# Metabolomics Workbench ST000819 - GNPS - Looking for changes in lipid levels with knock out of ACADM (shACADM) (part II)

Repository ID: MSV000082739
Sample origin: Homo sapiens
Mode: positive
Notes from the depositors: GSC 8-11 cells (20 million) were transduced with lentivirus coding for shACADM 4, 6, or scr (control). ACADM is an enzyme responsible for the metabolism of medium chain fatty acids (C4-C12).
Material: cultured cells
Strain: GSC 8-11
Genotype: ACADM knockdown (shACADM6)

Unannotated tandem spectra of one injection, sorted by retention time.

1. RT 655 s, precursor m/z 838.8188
[536.507, 31]
[537.523, 87]
[538.527, 152]
[539.530, 168]
[550.490, 49]
[551.499, 62]
[563.540, 127]
[564.544, 451]
[565.547, 656]
[566.557, 248]
[567.562, 305]
[577.524, 15]
[578.522, 59]
[579.529, 85]
[592.578, 56]
[593.578, 74]
[653.540, 25]
[761.501, 30]
[773.550, 26]
[821.784, 207]
[838.812, 1000]

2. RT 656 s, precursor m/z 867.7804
[579.534, 132]
[580.538, 264]
[867.789, 1000]

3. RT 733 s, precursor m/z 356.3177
[59.063, 33]
[74.099, 29]
[88.114, 1000]
[102.129, 214]
[121.067, 23]
[161.094, 33]
[227.127, 134]
[249.187, 88]
[253.143, 66]
[260.934, 47]
[279.235, 32]
[296.294, 24]
[297.148, 35]
[321.166, 27]
[321.273, 46]
[322.318, 64]
[339.175, 29]
[339.203, 116]
[339.247, 78]
[339.292, 56]
[339.346, 790]
[356.316, 754]

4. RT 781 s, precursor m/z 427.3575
[59.065, 143]
[88.113, 690]
[102.129, 350]
[116.145, 139]
[132.138, 285]
[185.117, 1000]
[262.977, 310]
[315.252, 202]
[324.327, 261]
[339.120, 133]
[340.098, 134]
[340.201, 124]
[344.983, 759]
[355.867, 127]
[367.065, 406]
[383.248, 162]
[392.276, 266]
[410.231, 126]
[410.274, 199]
[410.321, 273]
[410.372, 126]
[410.411, 199]

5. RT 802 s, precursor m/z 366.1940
[88.113, 697]
[201.046, 97]
[223.109, 28]
[279.093, 1000]
[331.257, 39]

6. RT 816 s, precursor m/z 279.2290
[88.113, 458]
[98.976, 790]
[121.029, 42]
[149.023, 1000]
[158.011, 45]
[158.996, 570]
[159.032, 436]
[173.050, 45]
[201.046, 495]
[205.085, 113]
[219.017, 47]
[219.053, 279]
[219.090, 116]
[279.229, 118]

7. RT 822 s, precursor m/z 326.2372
[59.053, 73]
[88.113, 1000]
[102.130, 43]
[117.090, 45]
[175.135, 39]
[181.017, 51]
[183.100, 44]
[223.976, 40]
[243.174, 35]
[263.199, 35]
[265.958, 93]
[265.982, 57]
[265.996, 69]
[273.184, 96]
[284.155, 57]
[291.158, 40]
[291.193, 256]
[291.228, 36]
[308.163, 35]
[309.168, 39]
[309.221, 909]
[309.277, 94]

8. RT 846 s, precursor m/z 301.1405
[59.063, 38]
[88.113, 153]
[127.087, 31]
[132.936, 46]
[180.978, 965]
[188.995, 69]
[200.058, 25]
[214.155, 184]
[222.907, 39]
[240.920, 55]
[240.996, 33]
[241.035, 187]
[245.060, 31]
[266.182, 31]
[266.221, 35]
[266.254, 30]
[283.169, 92]
[284.154, 34]
[284.185, 243]
[284.267, 115]
[284.295, 210]
[301.142, 1000]

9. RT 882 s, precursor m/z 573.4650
[59.064, 182]
[88.112, 6]
[556.341, 5]
[573.466, 1000]

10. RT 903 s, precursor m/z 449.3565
[59.064, 1000]

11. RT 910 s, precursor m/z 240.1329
[84.082, 42]
[85.041, 210]
[88.114, 38]
[127.087, 460]
[149.023, 115]
[153.102, 53]
[155.120, 25]
[156.077, 25]
[157.977, 23]
[162.008, 32]
[164.076, 51]
[177.054, 51]
[179.993, 24]
[180.978, 179]
[181.093, 34]
[195.122, 47]
[198.089, 55]
[198.122, 30]
[223.094, 34]
[223.118, 119]
[223.157, 71]
[240.135, 1000]

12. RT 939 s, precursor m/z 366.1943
[88.113, 653]
[201.045, 92]
[223.108, 34]
[279.093, 1000]
[331.259, 29]
[366.199, 364]

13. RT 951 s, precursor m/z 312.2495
[74.098, 44]
[88.113, 114]
[116.144, 45]
[137.059, 46]
[165.091, 34]
[167.142, 36]
[175.110, 33]
[183.101, 101]
[193.123, 47]
[193.159, 44]
[216.927, 40]
[221.118, 132]
[234.940, 94]
[239.128, 52]
[251.970, 36]
[259.204, 58]
[277.143, 33]
[277.185, 55]
[277.216, 360]
[294.216, 43]
[295.190, 413]
[295.225, 1000]

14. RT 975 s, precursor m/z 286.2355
[59.064, 44]
[88.114, 138]
[95.087, 33]
[102.129, 35]
[121.102, 42]
[135.117, 35]
[141.127, 54]
[155.143, 47]
[205.194, 46]
[215.179, 67]
[223.205, 62]
[233.190, 97]
[233.226, 34]
[251.166, 34]
[251.201, 634]
[251.969, 148]
[268.997, 39]
[269.141, 41]
[269.174, 45]
[269.212, 1000]
[269.247, 95]
[286.239, 418]

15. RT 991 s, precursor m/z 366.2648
[88.112, 651]
[201.045, 101]
[223.107, 25]
[279.093, 1000]
[331.254, 39]
[349.268, 25]
[366.263, 216]

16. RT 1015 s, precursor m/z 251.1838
[59.052, 41]
[59.064, 32]
[80.950, 35]
[88.113, 41]
[102.129, 73]
[107.968, 41]
[121.028, 191]
[132.140, 43]
[133.142, 70]
[134.144, 46]
[149.023, 1000]
[149.060, 238]
[177.055, 219]
[191.026, 37]
[205.087, 50]
[205.122, 191]
[209.141, 37]
[209.184, 36]
[215.181, 30]
[233.117, 322]
[233.157, 31]
[233.186, 52]

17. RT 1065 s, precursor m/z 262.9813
[82.999, 51]
[86.098, 144]
[101.009, 82]
[104.992, 107]
[132.138, 1000]
[143.018, 63]
[143.055, 115]
[146.154, 31]
[203.076, 74]
[203.112, 80]
[262.981, 275]

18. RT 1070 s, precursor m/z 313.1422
[59.065, 67]
[88.115, 29]
[91.056, 769]
[110.064, 26]
[125.065, 25]
[127.087, 33]
[149.024, 1000]
[165.081, 28]
[184.104, 28]
[187.026, 25]
[205.086, 328]
[211.101, 32]
[212.093, 62]
[212.130, 39]
[239.068, 61]
[269.044, 28]
[271.126, 38]
[271.166, 40]
[295.233, 138]
[296.190, 71]
[296.229, 171]
[313.145, 730]

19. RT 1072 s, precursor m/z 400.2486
[74.100, 97]
[88.079, 31]
[88.113, 1000]
[173.091, 26]
[253.184, 37]
[271.158, 153]
[277.967, 22]
[299.160, 23]
[299.195, 23]
[365.325, 26]
[383.279, 136]
[400.251, 607]

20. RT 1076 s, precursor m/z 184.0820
[59.062, 88]
[82.997, 1000]
[84.086, 305]
[101.009, 611]
[101.073, 96]
[101.109, 276]
[111.009, 121]
[121.061, 42]
[124.025, 762]
[124.078, 64]
[125.022, 32]
[125.076, 85]
[125.110, 125]
[127.087, 22]
[142.940, 125]
[143.055, 556]
[166.082, 49]
[167.104, 49]

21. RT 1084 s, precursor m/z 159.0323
[54.989, 118]
[56.968, 29]
[71.954, 69]
[97.065, 83]
[98.976, 1000]
[99.980, 25]
[116.987, 20]
[141.089, 117]
[159.033, 52]

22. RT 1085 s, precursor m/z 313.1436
[59.064, 92]
[88.111, 24]
[91.055, 785]
[121.027, 32]
[142.126, 25]
[149.023, 1000]
[170.122, 27]
[192.907, 20]
[205.085, 307]
[212.130, 23]
[239.067, 44]
[271.933, 25]
[277.216, 28]
[278.212, 21]
[278.225, 38]
[295.135, 35]
[295.197, 31]
[295.227, 31]
[296.159, 29]
[296.226, 175]
[313.142, 703]

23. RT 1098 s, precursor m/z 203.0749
[59.064, 49]
[82.999, 884]
[83.999, 60]
[101.010, 772]
[101.975, 48]
[102.093, 69]
[102.969, 47]
[123.082, 106]
[125.025, 156]
[143.019, 228]
[143.055, 1000]
[144.057, 45]
[151.074, 124]
[161.063, 101]
[161.099, 101]
[161.969, 54]
[168.103, 147]
[173.109, 84]
[185.082, 60]
[186.113, 178]
[188.134, 48]
[203.073, 271]

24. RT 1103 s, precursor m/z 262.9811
[83.000, 426]
[98.974, 44]
[101.009, 647]
[101.972, 67]
[102.968, 44]
[104.993, 332]
[132.138, 369]
[143.019, 562]
[143.055, 998]
[143.081, 40]
[161.029, 42]
[161.064, 103]
[162.004, 119]
[162.025, 41]
[176.107, 42]
[180.976, 53]
[203.038, 130]
[203.076, 625]
[203.111, 614]
[221.105, 91]
[245.063, 38]
[262.980, 1000]
